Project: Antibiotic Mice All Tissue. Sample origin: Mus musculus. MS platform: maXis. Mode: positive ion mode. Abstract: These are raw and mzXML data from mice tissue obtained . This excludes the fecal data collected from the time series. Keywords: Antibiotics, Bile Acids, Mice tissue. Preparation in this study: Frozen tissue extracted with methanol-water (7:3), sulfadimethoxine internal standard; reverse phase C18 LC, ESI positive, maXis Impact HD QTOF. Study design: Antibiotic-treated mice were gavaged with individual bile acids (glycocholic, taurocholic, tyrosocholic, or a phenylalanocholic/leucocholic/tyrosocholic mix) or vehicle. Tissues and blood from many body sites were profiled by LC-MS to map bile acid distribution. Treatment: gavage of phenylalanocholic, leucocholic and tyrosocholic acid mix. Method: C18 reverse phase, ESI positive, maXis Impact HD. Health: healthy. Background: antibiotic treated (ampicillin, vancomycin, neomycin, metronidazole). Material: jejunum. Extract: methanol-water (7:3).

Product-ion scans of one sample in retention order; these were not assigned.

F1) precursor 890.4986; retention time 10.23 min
* 142.934 9
* 148.120 5
* 180.182 5
* 201.175 7
* 339.288 7
* 355.062 5
* 385.265 7
* 386.278 8
* 487.208 5
* 505.233 100
* 506.228 17
* 507.248 8
* 535.132 6

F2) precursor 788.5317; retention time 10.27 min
* 125.081 4
* 142.936 9
* 164.006 17
* 173.040 4
* 175.147 6
* 179.039 4
* 184.074 100
* 185.074 13
* 264.269 4
* 319.255 4
* 337.273 23
* 524.333 5
* 647.514 5
* 649.532 4

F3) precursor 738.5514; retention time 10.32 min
* 126.019 5
* 173.130 6
* 300.283 8
* 313.273 8
* 314.269 5
* 318.298 5
* 397.166 7
* 601.506 7
* 738.546 100

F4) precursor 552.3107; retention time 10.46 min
* 127.150 7
* 142.939 100
* 144.933 8
* 225.044 6
* 310.377 5
* 550.633 11

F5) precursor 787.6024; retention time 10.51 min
* 125.004 3
* 153.092 3
* 154.085 7
* 164.004 11
* 184.040 6
* 184.073 100
* 185.074 8
* 190.908 4
* 248.040 4
* 337.270 14
* 338.281 3
* 339.280 4
* 647.490 4
* 649.494 6
* 787.599 4

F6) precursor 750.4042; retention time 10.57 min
* 105.074 9
* 133.100 7
* 155.010 6
* 164.917 7
* 263.207 6
* 264.848 6
* 337.276 8
* 386.278 10
* 584.493 7
* 634.481 5
* 709.208 8
* 709.377 100
* 710.383 40
* 711.313 6
* 711.377 41
* 712.367 6

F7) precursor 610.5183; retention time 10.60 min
* 91.052 5
* 105.071 4
* 117.083 6
* 119.090 6
* 124.079 4
* 142.082 5
* 142.945 6
* 149.134 5
* 150.089 5
* 161.094 5
* 162.911 7
* 164.920 31
* 176.146 5
* 198.226 5
* 215.166 5
* 252.272 7
* 264.267 100
* 265.269 21
* 266.277 6
* 282.277 20
* 283.282 5
* 369.342 7
* 574.495 7

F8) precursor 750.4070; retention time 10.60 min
* 112.084 5
* 184.079 6
* 303.160 6
* 389.258 6
* 709.302 7
* 709.385 100
* 710.375 32
* 711.382 32
* 712.386 27
* 713.390 5
* 750.413 6

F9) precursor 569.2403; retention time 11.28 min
* 80.951 6
* 115.966 5
* 135.010 5
* 142.943 25
* 164.920 100
* 166.913 15
* 511.400 6

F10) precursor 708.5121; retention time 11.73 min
* 222.875 4
* 439.197 13
* 495.268 58
* 496.271 25
* 497.286 4
* 551.218 4
* 551.327 93
* 552.333 26
* 553.345 10
* 607.292 4
* 607.391 100
* 608.394 33
* 609.397 5
* 639.501 9
* 640.498 4
* 641.472 3
* 663.453 67
* 664.465 35
* 665.465 6
* 708.519 4

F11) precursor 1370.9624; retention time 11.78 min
* 607.429 4
* 663.458 27
* 664.446 15
* 708.515 100
* 709.514 51
* 710.510 14
* 1100.101 5

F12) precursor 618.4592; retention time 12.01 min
* 80.947 7
* 158.966 4
* 247.022 5
* 295.312 5
* 540.011 4
* 560.500 100
* 561.507 59
* 561.568 5
* 562.510 7
* 615.571 8
* 616.527 5
* 616.594 6
* 616.654 5

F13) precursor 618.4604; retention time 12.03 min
* 80.950 14
* 82.946 4
* 391.986 4
* 539.999 6
* 560.501 100
* 561.505 31
* 562.444 7
* 562.510 9
* 615.606 4
* 616.601 4

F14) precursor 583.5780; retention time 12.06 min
* 123.114 6
* 125.089 7
* 135.112 5
* 164.928 13
* 184.873 5
* 252.267 6
* 256.264 5
* 264.273 100
* 265.271 9
* 266.269 6
* 282.285 21
* 299.130 5
* 358.242 5

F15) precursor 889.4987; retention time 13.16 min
* 121.106 3
* 123.112 3
* 385.212 4
* 385.277 16
* 386.281 7
* 407.253 9
* 425.261 3
* 487.221 8
* 505.149 5
* 505.236 100
* 506.233 30
* 507.248 10
* 889.495 26

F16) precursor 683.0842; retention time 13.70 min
* 102.049 4
* 129.100 5
* 334.839 4
* 415.997 4
* 501.393 5
* 540.019 5
* 621.944 12
* 622.028 100
* 623.034 12
* 624.042 4

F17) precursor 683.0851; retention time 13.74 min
* 244.904 7
* 356.941 6
* 370.870 5
* 402.871 6
* 415.993 5
* 465.831 5
* 477.787 6
* 527.400 5
* 531.016 5
* 540.014 9
* 554.253 6
* 622.028 100
* 622.984 11
* 623.028 21
* 624.048 6
